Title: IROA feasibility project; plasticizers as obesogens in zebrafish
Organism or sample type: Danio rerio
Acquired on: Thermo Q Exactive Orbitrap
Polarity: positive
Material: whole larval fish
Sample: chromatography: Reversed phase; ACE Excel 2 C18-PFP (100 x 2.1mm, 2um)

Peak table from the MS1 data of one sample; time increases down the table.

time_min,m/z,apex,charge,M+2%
15.81,646.539,6.9e4,1,-
15.81,98.014,5.9e4,-,-
15.81,83.041,4.8e4,-,-
15.81,925.270,4.2e4,1,-
15.81,279.159,3.9e4,-,-
15.81,270.278,3.7e4,-,-
15.82,422.289,1.4e5,1,-
15.82,405.261,1.1e5,1,-
15.82,313.272,5.2e4,-,-
15.82,427.244,1.3e5,1,-
15.82,243.266,6.6e4,-,-
15.83,74.060,1.7e5,-,-
15.83,109.101,4.5e4,-,-
15.83,122.071,3.9e4,-,-
15.83,109.522,1.1e5,-,-
15.83,434.465,4.9e4,-,-
15.83,243.387,4.6e4,-,-
15.83,113.071,4.0e4,-,-
15.84,786.597,3.7e4,-,-
15.84,111.522,4.3e4,-,-
15.86,97.076,7.4e4,-,-
15.86,242.180,1.6e5,-,-
15.89,242.183,1.4e5,-,-
15.89,806.566,5.2e4,-,-
15.90,84.057,5.7e4,-,-
15.91,84.081,3.8e4,-,-
15.91,85.076,2.3e5,-,-
15.92,74.060,1.5e5,-,-
15.92,84.058,6.2e4,-,-
15.92,131.533,3.7e4,-,-
15.93,113.071,3.8e4,-,-
15.94,71.085,4.3e4,-,-
15.95,74.060,1.5e5,-,-
15.95,90.526,1.0e5,-,-
15.96,393.200,6.1e4,-,-
15.96,242.187,5.9e4,-,-
15.97,87.056,4.0e4,-,-
15.97,85.076,1.7e5,-,-
15.98,84.057,4.7e4,-,-
15.98,81.520,3.6e4,-,-
15.99,434.467,4.2e4,1,-
15.99,99.531,1.1e5,-,-
16.01,85.076,1.7e5,-,-
16.04,337.235,3.1e5,1,-
16.04,259.189,4.5e4,1,-
16.04,332.279,2.3e5,1,-
16.05,84.058,4.5e4,-,-
16.07,239.236,3.7e4,-,-
16.08,313.273,1.9e5,1,-
16.08,256.263,2.2e5,1,-
16.08,255.231,9.0e4,1,-
16.08,113.071,4.8e4,-,-
16.09,383.329,5.5e4,-,-
16.09,429.261,4.0e4,1,-
16.09,389.267,7.6e4,1,-
16.10,90.526,9.5e4,-,-
16.11,84.058,4.8e4,-,-
16.12,81.045,1.2e5,-,-
16.12,99.055,1.1e5,-,-
16.12,123.079,3.6e4,-,-
16.13,433.988,4.0e4,-,-
16.14,427.243,5.4e4,-,-
16.14,127.112,2.7e5,1,-
16.15,422.291,6.1e4,1,-
16.15,452.239,2.5e5,-,-
16.17,282.279,1.4e5,1,-
16.19,85.076,1.6e5,-,-
16.22,81.520,3.7e4,-,-
16.23,85.076,1.3e5,-,-
16.24,90.526,8.7e4,-,-
16.25,84.058,4.5e4,-,-
16.25,702.216,3.8e4,1,-
16.25,433.983,3.6e4,1,-
16.29,84.058,4.2e4,-,-
16.30,85.076,1.8e5,-,-
16.31,370.355,5.5e4,-,-
16.35,84.058,4.4e4,-,-
16.37,445.334,1.8e5,-,-
16.38,85.076,1.9e5,-,-
16.41,433.994,3.9e4,-,-
16.42,446.339,5.4e4,1,-
16.43,462.360,2.4e5,1,-
16.43,780.554,1.5e5,1,-
16.43,405.262,3.9e4,1,-
16.45,434.468,3.7e4,-,-
16.46,88.076,1.1e5,-,-
16.46,84.058,4.4e4,-,-
16.49,179.070,5.7e4,-,-
16.51,99.055,1.0e5,-,-
16.51,123.079,4.7e4,-,-
16.51,113.071,4.4e4,-,-
16.52,85.076,1.6e5,-,-
16.53,369.351,1.7e5,-,-
16.58,84.058,4.5e4,-,-
16.58,88.076,1.2e5,-,-
16.58,716.524,5.4e4,-,-
16.61,84.057,4.4e4,-,-
16.62,742.535,4.9e4,-,-
16.63,279.158,1.4e5,1,-
16.63,90.526,9.4e4,-,-
16.63,167.033,6.7e4,1,-
16.63,71.086,5.6e4,-,-
16.63,436.340,5.4e4,1,-
16.63,429.240,5.2e4,1,-
16.63,81.520,3.9e4,-,-
16.64,95.060,5.5e4,-,-
16.65,85.076,7.7e4,-,-
16.65,422.327,4.5e4,-,-
16.66,84.058,4.6e4,-,-
16.66,81.521,4.2e4,-,-
16.67,84.058,4.2e4,-,-
16.69,633.146,2.9e5,1,44
16.69,371.100,2.1e5,1,20
16.69,223.063,1.7e5,-,-
16.69,445.120,1.1e5,1,25
16.71,402.357,4.1e4,1,-
16.73,90.526,8.6e4,-,-
16.75,81.520,3.9e4,-,-
16.76,90.526,8.5e4,-,-
16.78,81.520,3.9e4,-,-
16.78,167.100,8.5e4,-,-
16.78,158.964,4.3e4,-,-
16.80,756.549,5.0e4,-,-
16.82,721.573,4.2e4,-,-
16.82,776.228,3.9e4,1,-
16.82,81.521,5.0e4,-,-
16.85,81.520,5.2e4,-,-
16.85,82.945,4.4e4,-,-
16.86,248.169,1.4e5,-,-
16.86,107.967,9.8e4,-,-
16.86,90.526,9.2e4,-,-
16.87,90.976,2.0e5,-,-
16.89,699.593,5.6e4,-,-
16.89,146.980,2.4e5,-,-
16.89,114.091,4.6e4,-,-
16.89,218.919,3.6e4,-,-
16.91,165.113,2.4e5,-,-
16.91,130.061,4.5e4,-,-
16.91,804.548,3.7e4,-,-
16.92,782.564,2.3e5,-,-
16.92,81.520,4.7e4,-,-
16.92,80.948,1.2e5,-,-
16.92,94.065,7.9e4,-,-
16.93,783.572,1.1e5,-,-
16.93,104.107,1.1e5,-,-
16.93,289.177,4.5e4,-,-
16.94,108.081,7.3e4,-,-
16.94,74.096,6.1e4,-,-
16.94,102.535,3.8e4,-,-
16.95,72.081,5.3e4,-,-
16.95,88.076,1.7e5,-,-
16.95,81.521,4.5e4,-,-
16.96,724.523,1.1e5,1,-
16.96,206.140,5.8e4,-,-
16.98,167.012,4.1e4,-,-
16.98,216.922,1.0e5,-,-
16.99,330.204,8.6e4,-,-
16.99,353.218,5.0e4,-,-
16.99,225.135,4.8e4,-,-
16.99,133.076,4.2e4,-,-
17.00,102.074,2.6e5,-,-
17.00,123.092,1.1e5,-,-
17.00,90.526,8.3e4,-,-
17.00,177.113,6.2e4,-,-
17.01,141.102,4.8e4,-,-
17.02,112.087,3.1e5,-,-
17.02,128.081,1.9e5,-,-
17.02,151.098,1.3e5,-,-
17.02,115.086,8.6e4,-,-
17.02,86.060,8.3e4,-,-
17.02,142.098,6.1e4,-,-
17.02,119.081,4.8e4,-,-
17.02,97.052,1.5e5,-,-
17.02,114.068,1.4e5,-,-
17.02,150.103,1.1e5,-,-
17.02,117.066,2.8e5,1,-
17.02,73.052,2.4e5,-,-
17.02,147.067,1.7e5,-,-
17.02,165.078,1.4e5,-,-
17.02,135.067,1.1e5,-,-
17.02,188.092,8.0e4,-,-
17.02,76.039,5.7e4,-,-
17.02,169.085,5.6e4,-,-
17.02,119.048,5.3e4,-,-
17.02,164.082,5.0e4,-,-
17.02,164.094,3.9e4,-,-
17.03,162.090,2.0e5,-,-
17.03,154.098,2.0e5,-,-
17.03,178.084,1.6e5,-,-
17.03,177.077,1.6e5,-,-
17.03,106.040,1.4e5,-,-
17.03,139.074,1.1e5,-,-
17.03,127.086,9.1e4,-,-
17.03,71.060,8.9e4,-,-
17.03,141.079,6.5e4,-,-
17.03,138.102,2.7e5,-,-
17.03,82.042,1.8e5,-,-
17.03,100.052,1.2e5,-,-
17.03,181.108,7.1e4,-,-
17.03,214.109,5.6e4,-,-
17.03,129.066,5.1e4,-,-
17.04,80.050,2.5e5,-,-
17.04,115.050,1.4e5,-,-
17.04,112.050,1.4e5,-,-
17.04,194.116,1.3e5,-,-
17.04,150.090,9.0e4,-,-
17.04,190.117,3.8e4,-,-
17.04,136.050,2.8e5,1,-
17.04,159.066,2.5e5,-,-
17.04,109.040,2.1e5,-,-
17.04,119.060,8.0e4,-,-
17.04,176.044,5.0e4,-,-
17.04,233.127,4.9e4,-,-
17.04,190.085,3.6e4,-,-
17.05,137.094,9.1e4,-,-
17.05,146.071,8.8e4,-,-
17.05,207.119,6.4e4,-,-
17.05,101.059,5.3e4,-,-
17.05,154.060,4.7e4,-,-
17.05,90.055,3.8e4,-,-
17.05,199.085,1.7e5,-,-
17.05,166.085,1.6e5,-,-
17.05,187.098,6.0e4,-,-
17.06,122.047,2.8e5,-,-
17.06,82.042,2.2e5,-,-
17.06,191.092,2.1e5,-,-
17.06,161.094,1.9e5,-,-
17.06,225.098,8.7e4,-,-
17.06,215.116,3.0e5,-,-
17.06,200.093,2.6e5,-,-
17.06,175.086,1.9e5,-,-
17.06,173.082,1.6e5,-,-
17.06,176.093,8.8e4,-,-
17.06,139.069,8.5e4,-,-
17.06,137.058,6.8e4,-,-
17.06,176.047,5.3e4,-,-
17.06,176.168,5.2e4,-,-
17.06,183.063,4.8e4,-,-
17.06,83.081,4.8e4,-,-
17.07,99.081,6.5e4,-,-
17.07,214.089,4.0e4,-,-
17.07,120.067,1.3e5,-,-
17.07,248.113,8.7e4,-,-
17.07,117.032,4.5e4,-,-
17.08,85.053,1.2e5,-,-
17.08,121.075,8.9e4,-,-
17.08,125.058,7.1e4,-,-
17.08,104.037,2.2e5,-,-
17.08,180.089,1.4e5,-,-
17.08,150.097,1.0e5,-,-
17.08,127.063,7.0e4,-,-
17.08,221.122,5.4e4,-,-
17.08,161.135,4.2e4,-,-
17.09,177.102,1.6e5,-,-
17.09,141.066,6.2e4,-,-
17.09,83.036,3.9e4,-,-
17.09,81.025,1.6e5,-,-
17.10,110.075,7.2e4,-,-
17.10,161.028,6.0e4,-,-
17.10,150.066,2.1e5,-,-
17.10,97.040,1.8e5,-,-
17.10,134.060,1.4e5,-,-
17.10,148.074,2.4e5,-,-
17.10,82.042,2.1e5,-,-
17.10,181.098,5.5e4,-,-
17.10,113.060,4.6e4,-,-
17.10,94.076,4.3e4,-,-
17.11,166.061,1.8e5,-,-
17.11,125.090,1.1e5,-,-
17.11,109.065,2.4e5,-,-
17.11,168.089,1.1e5,-,-
17.11,174.028,4.9e4,-,-
17.12,123.043,2.1e5,-,-
17.12,125.034,7.4e4,-,-
17.12,94.028,4.5e4,-,-
17.12,93.040,2.0e5,-,-
17.13,166.108,1.0e5,-,-
17.13,133.105,4.8e4,-,-
17.13,118.052,3.7e4,-,-
17.13,95.024,4.4e4,-,-
17.14,81.026,1.2e5,-,-
17.14,161.031,8.6e4,-,-
17.14,204.115,3.7e4,-,-
17.14,96.068,1.6e5,-,-
17.14,123.115,1.1e5,-,-
17.15,207.087,1.1e5,-,-
17.15,126.043,4.2e4,-,-
17.15,178.108,5.5e4,-,-
17.15,163.082,3.8e4,-,-
17.16,108.098,9.6e4,-,-
17.16,81.064,9.0e4,-,-
17.16,93.032,4.0e4,-,-
17.17,81.025,9.9e4,-,-
17.17,176.045,5.1e4,-,-
17.17,95.050,1.1e5,-,-
17.18,175.098,1.3e5,-,-
17.18,120.090,4.4e4,-,-
17.19,107.032,3.6e4,-,-
17.19,96.055,7.3e4,-,-
17.20,124.076,2.1e5,-,-
17.20,147.066,4.2e4,-,-
17.20,178.108,4.2e4,-,-
17.21,161.139,1.1e5,-,-
17.22,135.120,2.1e5,-,-
17.22,94.078,6.3e4,-,-
17.22,81.027,3.7e4,-,-
17.23,97.063,5.2e4,-,-
17.24,94.030,5.5e4,-,-
17.26,149.034,8.3e4,-,-
17.26,137.086,7.4e4,-,-
17.27,135.123,1.2e5,-,-
17.27,161.139,7.0e4,-,-
17.27,123.116,6.5e4,-,-
17.27,149.132,5.4e4,-,-
17.27,94.078,5.0e4,-,-
17.27,135.038,1.9e5,-,-
17.27,94.028,7.1e4,-,-
17.27,94.048,6.3e4,-,-
17.27,134.915,4.0e4,-,-
17.27,120.020,4.0e4,-,-
17.29,135.120,1.7e5,-,-
17.29,120.090,3.9e4,-,-
17.30,118.052,4.8e4,-,-
17.31,94.030,5.1e4,-,-
17.31,149.037,4.6e4,-,-
17.31,123.044,4.5e4,-,-
17.34,85.018,5.3e4,-,-
17.34,80.033,5.0e4,-,-
17.34,85.061,4.4e4,-,-
17.37,86.037,7.1e4,-,-
17.39,135.035,6.3e4,-,-
17.44,80.033,4.3e4,-,-
